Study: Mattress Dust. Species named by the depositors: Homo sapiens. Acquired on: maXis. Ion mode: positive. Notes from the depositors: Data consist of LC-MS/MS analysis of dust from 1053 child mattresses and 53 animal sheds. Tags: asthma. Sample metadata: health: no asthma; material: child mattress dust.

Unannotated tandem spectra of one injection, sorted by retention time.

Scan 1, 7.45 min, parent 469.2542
strong (>30%): 469.2557
weak (<5%): 115.9632

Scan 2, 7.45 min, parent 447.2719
strong (>30%): 187.1111
medium (5-30%): 445.3090 188.1139 341.2077 269.1891 199.1107 342.2052 173.0921 157.0608 227.1810
weak (<5%): 447.2710

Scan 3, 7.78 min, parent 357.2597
strong (>30%): 357.2593 296.2928
medium (5-30%): 297.2968
weak (<5%): 282.2798

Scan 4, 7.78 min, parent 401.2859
strong (>30%): 401.2859 296.2939
medium (5-30%): 297.2957
weak (<5%): 298.2946 123.1152

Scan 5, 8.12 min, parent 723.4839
strong (>30%): 723.4863
medium (5-30%): 721.3909

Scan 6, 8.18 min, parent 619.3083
strong (>30%): 619.3073
medium (5-30%): 499.3582 584.3412 584.0234
weak (<5%): 584.6764 500.3647 617.3782

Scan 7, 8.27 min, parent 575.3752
strong (>30%): 575.3744
weak (<5%): 534.8474

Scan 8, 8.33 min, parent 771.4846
strong (>30%): 771.4849

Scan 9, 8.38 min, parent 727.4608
strong (>30%): 727.4608

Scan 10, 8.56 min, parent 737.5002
strong (>30%): 737.4992
weak (<5%): 375.2490

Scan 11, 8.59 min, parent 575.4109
strong (>30%): 575.4115
weak (<5%): 574.3960

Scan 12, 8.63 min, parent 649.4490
strong (>30%): 649.4506

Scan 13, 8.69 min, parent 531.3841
strong (>30%): 531.3844
medium (5-30%): 529.3664

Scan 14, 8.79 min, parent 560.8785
strong (>30%): 133.0842 166.0889 177.1129 188.0966 289.1620 333.1841

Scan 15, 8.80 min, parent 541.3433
strong (>30%): 541.3441
medium (5-30%): 340.3173 177.1109 133.0859 377.2125 144.0767
weak (<5%): 166.0870 283.2602 284.2640 289.1584 375.1924 333.1847 538.3412 123.1164

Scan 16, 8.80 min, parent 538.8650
strong (>30%): 340.3177 177.1101 166.0876 144.0758 289.1594 188.1004 333.1844 377.2106 221.1377 283.2614
medium (5-30%): 341.3164 123.1192 133.0856

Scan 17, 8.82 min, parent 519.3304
strong (>30%): 519.3292
medium (5-30%): 517.3716 177.1102 162.9903 144.0767 377.2180 333.1893 166.0871 516.3150
weak (<5%): 359.2079 133.0858 181.0002 289.1596 421.2288 516.8184 439.1486 160.9735 457.3173 331.1739

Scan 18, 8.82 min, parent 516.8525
strong (>30%): 133.0861 177.1108 144.0751 289.1584 333.1877 221.1375 166.0871
medium (5-30%): 375.2054 131.0671 188.1031 507.2893

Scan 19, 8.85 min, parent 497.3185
strong (>30%): 497.3183
medium (5-30%): 144.0763 133.0865 494.3121
weak (<5%): 377.2147 413.2899 177.1125 166.0917 375.1982 385.2495 494.8212 427.2067 289.1580 421.2345 481.2639 221.1345 333.1885 457.3192

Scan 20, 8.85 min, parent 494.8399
strong (>30%): 333.1905 177.1109 144.0763 133.0855 377.2148
medium (5-30%): 221.1371 421.2371 427.2068 438.2372 375.2002 331.1667 166.0868 188.1034 463.2574 378.2135 283.1751

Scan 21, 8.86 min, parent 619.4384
strong (>30%): 619.4393

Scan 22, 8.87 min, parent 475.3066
strong (>30%): 475.3065
medium (5-30%): 473.3425 333.1899 377.2171
weak (<5%): 282.2790 289.1599 472.3021 177.1107 331.1734 133.0852 283.2831 233.0682 221.1382 178.1176 166.0897 144.0762

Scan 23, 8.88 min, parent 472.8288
strong (>30%): 133.0858 177.1113 333.1866 144.0746 166.0894 334.1853 377.2116
medium (5-30%): 289.1575 188.1016 378.2124 413.2858 178.1188 221.1419

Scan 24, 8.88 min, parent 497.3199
strong (>30%): 497.3174
medium (5-30%): 133.0849 377.2179 333.1819

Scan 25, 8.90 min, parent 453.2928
strong (>30%): 453.2938
medium (5-30%): 450.7844 144.0736 184.0415 162.0296 289.1610 331.1718

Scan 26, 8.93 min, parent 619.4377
strong (>30%): 619.4379

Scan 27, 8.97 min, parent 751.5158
strong (>30%): 751.5161
weak (<5%): 751.3824

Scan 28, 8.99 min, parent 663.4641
strong (>30%): 663.4626

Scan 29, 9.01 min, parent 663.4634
strong (>30%): 663.4638

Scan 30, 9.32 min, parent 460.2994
strong (>30%): 460.2989
medium (5-30%): 457.3432 457.2954 177.1089

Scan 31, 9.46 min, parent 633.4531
strong (>30%): 633.4524

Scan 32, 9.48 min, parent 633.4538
strong (>30%): 633.4543

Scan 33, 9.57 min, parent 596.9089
strong (>30%): 133.0849 177.1100 144.0745
medium (5-30%): 221.1381 377.2092

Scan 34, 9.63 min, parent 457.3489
strong (>30%): 457.3484
weak (<5%): 260.2397

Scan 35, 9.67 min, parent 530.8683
strong (>30%): 133.0858 177.1114 525.2877 166.0894 333.1870 221.1346 199.0936 289.1603 144.0761 377.2176
medium (5-30%): 188.1028

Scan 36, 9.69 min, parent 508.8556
strong (>30%): 377.2141 133.0856 221.1349 481.2700 144.0722 177.1141 155.0962 333.1866 289.1645

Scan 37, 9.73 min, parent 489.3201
strong (>30%): 489.3198
medium (5-30%): 144.0788 487.3571 481.2511 133.0855 177.1104 221.1384 377.2186

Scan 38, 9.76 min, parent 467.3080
strong (>30%): 467.3058
medium (5-30%): 333.1874 177.1109 325.2693

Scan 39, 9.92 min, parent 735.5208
strong (>30%): 735.5227
weak (<5%): 650.4201

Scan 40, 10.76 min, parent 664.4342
strong (>30%): 664.4354
medium (5-30%): 144.0764 377.2165 133.0856

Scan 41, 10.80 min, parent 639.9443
strong (>30%): 133.0866 144.0764 177.1123 421.2334 377.2076 166.0894
medium (5-30%): 134.0900 221.1379 613.3284

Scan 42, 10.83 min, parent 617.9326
strong (>30%): 615.4443 133.0860 177.1108 221.1355 144.0766 166.0899 188.1028
medium (5-30%): 419.2180 178.1211

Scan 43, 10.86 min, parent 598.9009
strong (>30%): 598.8973
medium (5-30%): 133.0892 144.0778

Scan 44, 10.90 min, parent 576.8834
strong (>30%): 576.8857
medium (5-30%): 177.1126

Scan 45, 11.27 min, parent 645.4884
strong (>30%): 645.4901

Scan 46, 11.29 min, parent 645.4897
strong (>30%): 645.4891
weak (<5%): 643.4847

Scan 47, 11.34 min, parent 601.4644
strong (>30%): 601.4629
